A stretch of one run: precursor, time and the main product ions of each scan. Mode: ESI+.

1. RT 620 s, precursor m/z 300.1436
**s (above 25% of base peak)** 283.0658 282.3528 279.8629
**m (5-25%)** 272.8168 264.2188 258.2725 255.2323 244.2886 243.2639 241.8791 200.0289 199.1402 194.8490 147.1039

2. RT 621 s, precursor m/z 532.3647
**s (above 25% of base peak)** 515.3782 514.4473 495.5948 474.5287 473.5645 472.2834 447.4900 379.3825 378.3582
**m (5-25%)** 513.3683 489.2504 450.4753 417.4868 403.4159

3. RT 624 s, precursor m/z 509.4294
**s (above 25% of base peak)** 478.3621 356.2533 154.1030
**m (5-25%)** 357.2260
**w (below 5%)** 492.3217 491.4423 490.5993 479.4218 449.0606 123.1487

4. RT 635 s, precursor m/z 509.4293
**s (above 25% of base peak)** 356.2722 154.0737
**m (5-25%)** 478.4542
**w (below 5%)** 492.3947 491.4590 479.3761 449.3108 424.7726 357.3042 155.0666 123.0826

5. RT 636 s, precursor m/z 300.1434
**s (above 25% of base peak)** 283.1831 282.3274
**m (5-25%)** 245.2053 242.2379 227.1613 225.2382 199.1383 172.2176 163.1599 161.1389 125.0558 105.9576 98.9477 74.0797

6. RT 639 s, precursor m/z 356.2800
**s (above 25% of base peak)** 140.0426 123.1248
**m (5-25%)** 339.2433 338.3441 297.1782 296.2693 199.2351 185.1338 156.0983 154.1695 98.1095 81.0916
**w (below 5%)** 286.2396 268.3093

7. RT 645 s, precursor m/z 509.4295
**s (above 25% of base peak)** 478.3749 356.2271 154.0265
**m (5-25%)** 357.2469
**w (below 5%)** 491.3606 490.5804 479.3466 467.1456 451.2042 449.1135 427.1491 338.3380 144.9404 123.0772

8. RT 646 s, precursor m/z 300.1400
**s (above 25% of base peak)** 283.1896 282.2308 258.2474 232.0707
**m (5-25%)** 284.1032 272.2369 264.3107 256.2046 240.8199 213.1176 200.1150 199.0292 108.1383 81.0455

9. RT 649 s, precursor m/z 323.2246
**s (above 25% of base peak)** 281.1697
**m (5-25%)** 306.2379 305.3123 263.2133 81.0241
**w (below 5%)** 298.8872 282.0971 277.7365 265.2229 264.0584 223.0092 221.0751 209.2210 205.8542

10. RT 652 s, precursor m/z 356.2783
**s (above 25% of base peak)** 267.9604 267.0773 140.0674 123.0367
**m (5-25%)** 341.0587 340.0358 297.1715 296.1347 286.2854 272.3129 269.0560 199.0650 156.0591 154.2020

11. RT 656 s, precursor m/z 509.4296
**s (above 25% of base peak)** 356.1769 154.0342
**m (5-25%)** 478.2652 357.2803
**w (below 5%)** 491.3563 479.3588 474.3267 451.2950 449.3573 448.5369 426.9079 423.7601 285.0210 123.0646

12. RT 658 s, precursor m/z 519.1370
**s (above 25% of base peak)** 299.0611 281.0508 149.0445 147.0652
**m (5-25%)** 500.4806 415.0351 359.0271 344.9760 341.0170 326.9645 223.0628 221.0844
**w (below 5%)** 182.1243 167.0551

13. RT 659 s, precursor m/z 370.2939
**s (above 25% of base peak)** 311.3811 199.1026 154.1083 123.0347
**m (5-25%)** 355.0584 353.2086 339.2881 324.3635 243.2710 189.2112
**w (below 5%)** 352.3654 149.1906 135.0763 123.9328

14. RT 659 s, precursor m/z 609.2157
**s (above 25% of base peak)** 592.3176 591.2665 590.5804 573.2414 551.0648 549.3661 527.3756 524.3264 523.6466 506.3474
**m (5-25%)** 553.4295 485.2788 442.4227 353.2282

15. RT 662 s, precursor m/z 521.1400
**s (above 25% of base peak)** 505.0309 502.4958 283.0354 280.9706
**m (5-25%)** 503.5169 301.0309 282.0546
**w (below 5%)** 417.0475 343.0169 300.0667 299.2077 265.3086 264.2872 221.0772

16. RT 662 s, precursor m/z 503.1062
**s (above 25% of base peak)** 415.0358 344.9757 341.0171 326.9649 299.0610 281.0507 221.0840 149.0446 147.0654
**m (5-25%)** 359.0280 239.0945 167.0552
**w (below 5%)** 399.0060 324.9859

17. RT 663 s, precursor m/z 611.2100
**s (above 25% of base peak)** 594.4457 593.5306 553.1292 527.0222 356.1402
**m (5-25%)** 602.5622 551.2639 529.2155 497.1954 495.2011 386.9681 355.1335 311.3557 307.2467

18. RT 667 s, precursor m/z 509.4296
**s (above 25% of base peak)** 478.3862 356.1875 154.0257
**w (below 5%)** 492.2241 491.1422 479.4073 473.2919 463.3668 451.2248 449.2484 444.2885 423.9050 357.2495 122.9934

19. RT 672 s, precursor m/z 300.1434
**s (above 25% of base peak)** 283.2825 258.0955 238.1371 223.1630 204.2218 169.0882 137.1250
**m (5-25%)** 242.0147 218.0266 200.1610 154.1735 111.0982 107.9931 80.9183

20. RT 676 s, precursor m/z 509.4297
**s (above 25% of base peak)** 356.2285 154.0791
**m (5-25%)** 491.5032 478.3181 357.2351
**w (below 5%)** 492.4253 479.4698 453.2383 449.3268 426.9415 424.8867 423.8579 227.1609 123.0555

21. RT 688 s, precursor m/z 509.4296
**s (above 25% of base peak)** 509.4360 356.3248
**m (5-25%)** 478.3857 154.1123
**w (below 5%)** 491.3284 479.5123 471.2849 451.1108 449.1130 426.8145 397.3529 357.3906 283.1725 123.1021

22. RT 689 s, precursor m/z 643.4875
**s (above 25% of base peak)** 639.4877 624.1124 504.8147 487.2328 479.7988 479.2597 351.6790 339.1962 328.8001 288.0632 278.1642 215.1269 196.8665 115.0990

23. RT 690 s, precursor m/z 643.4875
**s (above 25% of base peak)** 626.5087 613.3386 585.4219 584.3777 583.2397 569.1978 561.3013 558.7730 429.4184
**m (5-25%)** 625.6288 612.5714 557.3472 341.2704 339.2427

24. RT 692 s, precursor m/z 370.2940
**s (above 25% of base peak)** 370.2916 199.0733 154.1541 123.0334
**m (5-25%)** 352.1268 339.1730 311.2261 243.1973 217.1668 203.1391 98.1323 81.0888
**w (below 5%)** 189.1323 119.0420

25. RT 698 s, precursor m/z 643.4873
**s (above 25% of base peak)** 628.3630 626.5234 625.5475 613.1041 585.2913 584.5898 583.2603 566.6027 561.1148 558.1312 341.1837
**m (5-25%)** 569.2084 553.2672 499.0199

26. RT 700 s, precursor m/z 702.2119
**s (above 25% of base peak)** 355.0692 341.0181 281.0512 223.0635
**m (5-25%)** 619.3999 429.0924 415.9512 359.0269 299.0636 285.0078 266.9986 225.0415 203.0453 149.0437

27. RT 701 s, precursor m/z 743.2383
**s (above 25% of base peak)** 735.1357 725.5110 689.4977 685.3828 684.5145 683.5689 682.9038 661.1840 625.3198 623.4612 184.1197
**m (5-25%)** 708.6591 652.4044 351.2579

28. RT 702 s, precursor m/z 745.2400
**s (above 25% of base peak)** 736.7828 733.9395 727.4792 701.4711 687.5763 686.5820 685.4189 660.2750 626.6100 625.6119 609.1119 554.3989 425.3000 184.1087

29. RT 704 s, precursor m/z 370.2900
**s (above 25% of base peak)** 355.0544 199.0994 154.0983 123.0462
**m (5-25%)** 352.3889 339.0484 311.2404 310.1438 273.1429 243.1534 219.0741 80.9990
**w (below 5%)** 234.2466 217.1278

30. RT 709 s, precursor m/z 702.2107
**s (above 25% of base peak)** 355.0691 341.0191 281.0499
**m (5-25%)** 644.2875 429.0875 359.0252 299.0630 285.0082 266.9989 225.0426 223.0637 197.1853 149.0454 147.9110

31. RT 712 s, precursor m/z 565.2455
**s (above 25% of base peak)** 509.0883
**m (5-25%)** 453.0162 335.0930 279.0198 271.1113
**w (below 5%)** 243.0904 241.1124 222.9634 215.0385 159.0572

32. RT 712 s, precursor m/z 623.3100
**s (above 25% of base peak)** 623.3157 434.1572 433.1535
**m (5-25%)** 435.1593 378.0945 377.0917 244.9974 147.1168
**w (below 5%)** 566.2524 321.0284 296.1124 295.1095 189.1637 148.1201

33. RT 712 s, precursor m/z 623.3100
**s (above 25% of base peak)** 566.2307 434.1396 433.1425
**m (5-25%)** 567.2142 511.1866 510.1984 509.1613 454.0905 435.1379 378.0735 377.1519 352.1719 321.0214
**w (below 5%)** 351.1945

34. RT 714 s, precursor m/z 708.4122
**s (above 25% of base peak)** 622.3136
**m (5-25%)** 696.8884 650.0741 621.3099 566.2553 510.1881 509.1694 454.1200 453.1023 299.9683 105.0054
**w (below 5%)** 501.1691 254.2387 130.8460

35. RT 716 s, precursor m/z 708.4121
**s (above 25% of base peak)** 621.3096
**m (5-25%)** 565.2466 509.1855 335.1766
**w (below 5%)** 627.9348 570.2659 510.3263 510.2403 480.9561 401.9059 279.1173 233.8455 227.1625 223.0476

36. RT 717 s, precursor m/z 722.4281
**s (above 25% of base peak)** 705.4708 659.3613 621.4355
**m (5-25%)** 703.8064 686.4810 664.0665 637.3853 580.0303 575.0747 471.1226 469.2485 265.1986 241.1766 237.1026

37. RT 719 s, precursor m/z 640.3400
**s (above 25% of base peak)** 623.2000
**w (below 5%)** 624.0446 610.4918 581.1978 580.0643 558.1741 535.3777 534.4735 462.1165 434.1744 433.1242 387.2926 380.0988 299.3102

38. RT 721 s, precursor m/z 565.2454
**s (above 25% of base peak)** 565.2469 509.1840 453.1214 279.1138 271.2054 223.0516 215.1427 104.1066
**m (5-25%)** 397.0569 377.0909 335.1759 241.0618 184.0730 159.0802

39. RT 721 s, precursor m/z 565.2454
**s (above 25% of base peak)** 509.1474
**m (5-25%)** 453.0945 335.1699 279.1615 271.2048 241.1478 215.0676
**w (below 5%)** 565.2512 510.0437 508.0751 389.0745 377.1375 243.1667 159.0668

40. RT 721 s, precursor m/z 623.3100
**s (above 25% of base peak)** 623.3152 434.1566
**m (5-25%)** 435.1589 433.1531
**w (below 5%)** 566.2484 378.0936 377.0911 321.0284 296.1114 295.1102 244.9972 239.0463 148.1201 147.1164

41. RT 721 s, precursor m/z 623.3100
**s (above 25% of base peak)** 567.2327 566.2458 511.1665 434.1494
**m (5-25%)** 510.1917 509.2739 435.1274 433.1422 337.1887 336.1655 335.1768 273.2158 272.2270 271.2340

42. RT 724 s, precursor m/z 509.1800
**s (above 25% of base peak)** 453.1083
**m (5-25%)** 460.1404 397.0667 356.2781 279.1490 223.0291 154.1667
**w (below 5%)** 491.1140 478.4181 459.1762 454.1259 241.0903 238.1230 237.1812

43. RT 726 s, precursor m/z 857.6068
**s (above 25% of base peak)** 839.7474 828.2053 814.1290 813.4747 799.5013 798.7707 797.5029 773.1783 772.5044 771.8842 754.1695 741.6312 740.9825
**m (5-25%)** 738.1764

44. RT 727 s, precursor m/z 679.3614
**s (above 25% of base peak)** 662.4205 661.7820 621.4209 620.3251 619.4585 597.1920 595.0471 334.1275 279.3472
**m (5-25%)** 643.2109 603.5044 535.6205 422.3607 178.9337

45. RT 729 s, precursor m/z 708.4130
**s (above 25% of base peak)** 621.2175
**m (5-25%)** 708.4101 691.4051 690.3646 626.3865 622.9838
**w (below 5%)** 692.8620 665.2101 651.2542 650.2259 623.7847 584.4388 565.3301 464.3394

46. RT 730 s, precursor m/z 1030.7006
**s (above 25% of base peak)** 541.3723 429.2477 327.2524 215.1275 129.0545 111.0438
**m (5-25%)** 755.4933 643.3682 557.2950 411.2371 283.1898 197.1171 179.1062 101.0594

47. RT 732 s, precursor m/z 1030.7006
**s (above 25% of base peak)** 1013.4670 883.3859 771.3207 755.3984 557.2039 541.2803 327.1611
**m (5-25%)** 865.3575 773.2982 669.3101 643.3003 429.1539
**w (below 5%)** 901.4373 753.2939

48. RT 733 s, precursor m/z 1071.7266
**s (above 25% of base peak)** 1066.5989 1053.8466 1012.1190 1010.9212 987.1963 986.4168 953.2638 693.2822
**m (5-25%)** 1063.0193 1035.8153 1013.3282 997.8455 989.3632 771.2443

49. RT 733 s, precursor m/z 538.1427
**s (above 25% of base peak)** 477.2703 167.9793 104.1066
**m (5-25%)** 495.2689 184.0747
**w (below 5%)** 493.8090 467.5514 405.3234 405.3016 333.2391 148.0306

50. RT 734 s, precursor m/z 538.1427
**s (above 25% of base peak)** 521.2126 477.2054
**m (5-25%)** 520.5225 519.6566 505.2013 480.3535 452.9349 283.1942 167.9968
**w (below 5%)** 503.7052 418.0462 397.2728 257.2726 181.0372

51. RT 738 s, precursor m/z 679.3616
**s (above 25% of base peak)** 662.4166 661.5300 621.4222 619.4797 594.1573
**m (5-25%)** 618.3837 596.9049 591.8118 561.7960 556.4099 513.3737 442.1551 335.1028 221.0279

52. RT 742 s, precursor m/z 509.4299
**s (above 25% of base peak)** 478.4075 356.2116
**m (5-25%)** 453.0590 154.0474
**w (below 5%)** 492.3608 479.3957 454.1035 450.9751 438.3608 369.2198 357.3478 279.1260 223.0673 123.0312

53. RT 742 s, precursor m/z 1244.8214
**s (above 25% of base peak)** 541.3724 429.2475 327.2523 215.1274 129.0545 111.0437
**m (5-25%)** 755.4926 643.3683 557.2954 411.2375 283.1897 197.1171 179.1062 101.0593

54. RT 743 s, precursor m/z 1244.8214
**s (above 25% of base peak)** 1097.5978 985.4387 969.5231 771.3081 755.4535 643.3007 541.3212 327.1706
**m (5-25%)** 1227.6477 1079.5375 883.5002 857.5107 557.2191 429.1620

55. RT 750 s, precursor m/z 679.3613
**s (above 25% of base peak)** 662.4448 621.3190 619.3693
**m (5-25%)** 661.5216 644.5012 643.1760 640.3705 634.7110 596.8036 594.5839 593.9120 563.4534 540.8499 256.2435

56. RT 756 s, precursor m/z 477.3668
**s (above 25% of base peak)** 460.2190 459.4772
**m (5-25%)** 469.1352 445.6843 441.5249 419.3248 418.2121 417.0728 404.2453 402.9777 395.1469 392.8606 391.9075 378.1345

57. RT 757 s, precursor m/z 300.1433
**s (above 25% of base peak)** 283.9736 283.2857 242.2234 240.2350 214.8331 200.2225
**m (5-25%)** 284.7834 277.1241 259.1900 213.1601 207.9396 197.1699 158.8382 135.0895

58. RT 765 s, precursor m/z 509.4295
**s (above 25% of base peak)** 478.3817 356.2697 154.0668
**m (5-25%)** 492.4983 491.2695 453.1992 357.2734
**w (below 5%)** 479.4676 451.3065 450.3218 449.0977 369.3045 223.0777 123.0672

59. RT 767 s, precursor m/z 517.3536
**s (above 25% of base peak)** 500.2672 499.3675 459.1730 391.1386 331.0831
**m (5-25%)** 457.2725 434.9787 432.0427 422.3216 419.2821 333.1945 321.2990 319.2043 279.1230

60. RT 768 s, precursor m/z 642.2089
**s (above 25% of base peak)** 355.0688 281.0501 237.0791
**m (5-25%)** 446.6859 359.0335 341.0171 299.0625 285.0099 266.9984 223.0637
**w (below 5%)** 507.1705 443.9345 412.0792 163.0275

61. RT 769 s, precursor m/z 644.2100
**s (above 25% of base peak)** 595.0750 447.0443 373.0652 357.1340
**m (5-25%)** 609.1555 594.2562 579.0116 446.0766 445.2035 372.0887 371.0397 356.1368 355.1248 223.0544

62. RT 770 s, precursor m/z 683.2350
**s (above 25% of base peak)** 665.5240 625.4272 624.6971 623.4595 598.9760 595.0117
**m (5-25%)** 664.4321 622.8546 596.0272 558.5040 494.5074 461.0084 384.4725 351.2240

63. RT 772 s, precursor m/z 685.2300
**s (above 25% of base peak)** 668.4434 629.2049 627.4762 626.6127 625.2686 429.1793
**m (5-25%)** 647.4404 598.3066 596.9946 557.3688 430.1588 421.2877 395.1329 265.1926

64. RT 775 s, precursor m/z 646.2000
**s (above 25% of base peak)** 597.0288 449.1306 375.0563 373.0662 357.0275
**m (5-25%)** 629.5796 611.0811 596.1652 594.9948 447.1160 359.0906 358.0678 356.0183 223.1420

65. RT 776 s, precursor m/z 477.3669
**s (above 25% of base peak)** 477.3716 460.3385 459.4575 417.0777 392.9671
**m (5-25%)** 419.3750 403.4201 398.8734 391.8591 360.0635 356.3523 351.2541 298.7708 292.0009

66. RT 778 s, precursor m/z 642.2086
**s (above 25% of base peak)** 355.0693 237.0791
**m (5-25%)** 622.9744 617.2672 570.9904 531.4570 462.0639 359.0305 341.0174 299.0639 285.0105 281.0500 267.0002 223.0638

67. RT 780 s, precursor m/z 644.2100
**s (above 25% of base peak)** 595.0197 373.1082 371.0648 357.0787
**m (5-25%)** 608.9913 579.1221 459.2200 447.1025 446.1024 445.1046 372.2603 356.1449 354.9958 223.0703

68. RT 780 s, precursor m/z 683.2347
**s (above 25% of base peak)** 665.4047 625.5214 623.3599 559.5272 558.5190
**m (5-25%)** 666.0272 664.3260 599.1710 598.3265 594.9409 566.5362 553.2518 431.3533 265.1063

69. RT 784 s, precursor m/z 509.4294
**s (above 25% of base peak)** 478.3758 356.2446 154.0730
**m (5-25%)** 492.4153 491.4597 453.1059 357.2838
**w (below 5%)** 490.4042 479.3760 451.5537 450.7697 426.9716 155.1653 123.0859

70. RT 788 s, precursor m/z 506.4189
**s (above 25% of base peak)** 419.2250
**m (5-25%)** 488.3860 420.8643
**w (below 5%)** 497.6530 489.9686 489.2975 483.7291 461.7310 449.1362 447.4702 424.2975 275.0653 268.2680 250.2269

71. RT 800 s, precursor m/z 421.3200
**s (above 25% of base peak)** 321.1422 151.0279 150.0265 149.0232
**m (5-25%)** 421.3260 155.0117 146.9808 128.9525
**w (below 5%)** 403.3595 323.3092 250.7836 221.7989 186.1300 173.8853

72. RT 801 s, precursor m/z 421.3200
**s (above 25% of base peak)** 295.1763 294.1658 277.1293 276.1571 275.1113 128.0401 127.0341
**m (5-25%)** 403.3893 293.1644 151.0583 149.9460 149.0073 129.1123
**w (below 5%)** 404.2557

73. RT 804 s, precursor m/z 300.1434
**s (above 25% of base peak)** 283.1368 282.2526 214.9290
**m (5-25%)** 283.9106 268.0706 264.0078 254.0922 252.0729 245.1089 218.9256 199.0942 175.8886 99.1277 93.0431

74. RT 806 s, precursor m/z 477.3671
**s (above 25% of base peak)** 463.2690 460.2969 459.4107 441.0963 433.4462 419.0459 417.2462 337.1682
**m (5-25%)** 396.0861 393.0034 384.9310 357.1099 304.9368 238.1870

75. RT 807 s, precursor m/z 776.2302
**s (above 25% of base peak)** 355.0693 341.0173 281.0507 223.0636
**m (5-25%)** 429.0875 371.1008 359.0273 299.0612 285.0092 266.9981 225.0420 184.0730 149.0450
**w (below 5%)** 147.0653

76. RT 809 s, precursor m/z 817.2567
**s (above 25% of base peak)** 557.3835 535.3962 282.9712
**m (5-25%)** 799.3895
**w (below 5%)** 800.5339 669.4100 575.5155 541.3894 496.4017 429.2576 327.2878 264.8896 203.0519

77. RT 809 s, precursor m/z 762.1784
**s (above 25% of base peak)** 534.9698 460.9505 221.0838 149.0444 147.0653
**m (5-25%)** 675.2426 604.1411 462.2036 461.2053 400.9826 297.7591 184.0725 133.8582 125.8588

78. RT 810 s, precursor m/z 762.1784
**s (above 25% of base peak)** 727.0356 711.0168
**m (5-25%)** 726.1661
**w (below 5%)** 744.7038 728.1880 710.3027 623.0225 462.2402 461.1436

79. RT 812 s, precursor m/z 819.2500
**s (above 25% of base peak)** 282.9980
**m (5-25%)** 802.5257 761.4769 559.4247 558.4355 557.4280 537.3395 536.4523 285.0370 283.9550
**w (below 5%)** 759.3621 738.8054 653.2971 535.4400

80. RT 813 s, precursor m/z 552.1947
**s (above 25% of base peak)** 535.5833 534.8870 533.4490 445.1423 360.2852 214.8611
**m (5-25%)** 503.0561 496.2110 495.1380 494.2227 493.0699 492.3201 429.0266 361.3737

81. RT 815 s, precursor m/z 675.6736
**s (above 25% of base peak)** 185.0768 184.0730
**m (5-25%)** 338.3407 321.3146 303.3044 186.0773
**w (below 5%)** 170.1519 149.1314 124.9996 114.0909 111.1167 104.1070 97.1005 95.0850

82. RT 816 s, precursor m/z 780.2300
**s (above 25% of base peak)** 744.9328 695.3768 507.0697 505.0012
**m (5-25%)** 506.0809 449.1198 448.1138 447.0351 433.0045 430.9564 373.0637 357.0721 282.9700 280.9843

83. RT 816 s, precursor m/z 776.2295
**s (above 25% of base peak)** 355.0692 341.0172 281.0507
**m (5-25%)** 429.0886 359.0280 299.0609 285.0093 266.9984 225.0421 223.0633 149.0446 147.0657
**w (below 5%)** 415.0348 371.1020

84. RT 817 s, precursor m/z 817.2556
**s (above 25% of base peak)** 535.4711 283.0182 184.0732
**w (below 5%)** 621.5725 604.5965 439.0123 406.7828 335.0706 174.2086 91.1076

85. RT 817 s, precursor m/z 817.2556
**s (above 25% of base peak)** 557.6558 535.5370 496.3818 283.0560
**m (5-25%)** 800.5841 799.6186 798.5054 697.5379 670.5403 497.5332 184.1140
**w (below 5%)** 542.4409 478.4597 203.1574

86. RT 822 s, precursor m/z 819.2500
**s (above 25% of base peak)** 802.5850 801.8873 800.6405 783.3391 734.3467 699.5016 695.7430 574.5091 482.1368 480.4275 381.1402 282.8981 185.1025
**m (5-25%)** 557.3406

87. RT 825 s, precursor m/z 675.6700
**s (above 25% of base peak)** 185.0766 184.0730
**m (5-25%)** 186.0775
**w (below 5%)** 124.9994

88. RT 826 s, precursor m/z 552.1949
**s (above 25% of base peak)** 355.0686 281.0510 223.0632
**m (5-25%)** 371.1010 341.0178 316.6865 299.0602 285.0098 266.9988 237.0786 225.0422 221.0835 214.8925 207.0329

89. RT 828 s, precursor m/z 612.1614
**s (above 25% of base peak)** 475.0027 400.9836 355.0690 299.0609 281.0506 223.0633 149.0445 147.0653
**m (5-25%)** 458.9714 418.9944 341.0169 225.0424 221.0840 207.0317

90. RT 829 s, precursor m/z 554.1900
**s (above 25% of base peak)** 447.0294 373.0040 371.0327
**m (5-25%)** 446.1632 444.9566 372.0738 356.9734 221.1743
**w (below 5%)** 537.3846 536.4426 430.9540 360.2786 222.9394 222.0493

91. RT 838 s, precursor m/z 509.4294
**s (above 25% of base peak)** 478.3127 356.2709 154.1124
**m (5-25%)** 357.2561
**w (below 5%)** 492.4905 491.4678 490.6758 479.4459 453.2107 449.2474 423.9607 338.3713 279.2812 123.1068

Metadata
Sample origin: Homo sapiens
Mass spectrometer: LTQ Velos ETD
Clinical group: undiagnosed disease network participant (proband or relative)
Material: blood plasma
Method: LC-MS/MS lipidomics, positive mode
Data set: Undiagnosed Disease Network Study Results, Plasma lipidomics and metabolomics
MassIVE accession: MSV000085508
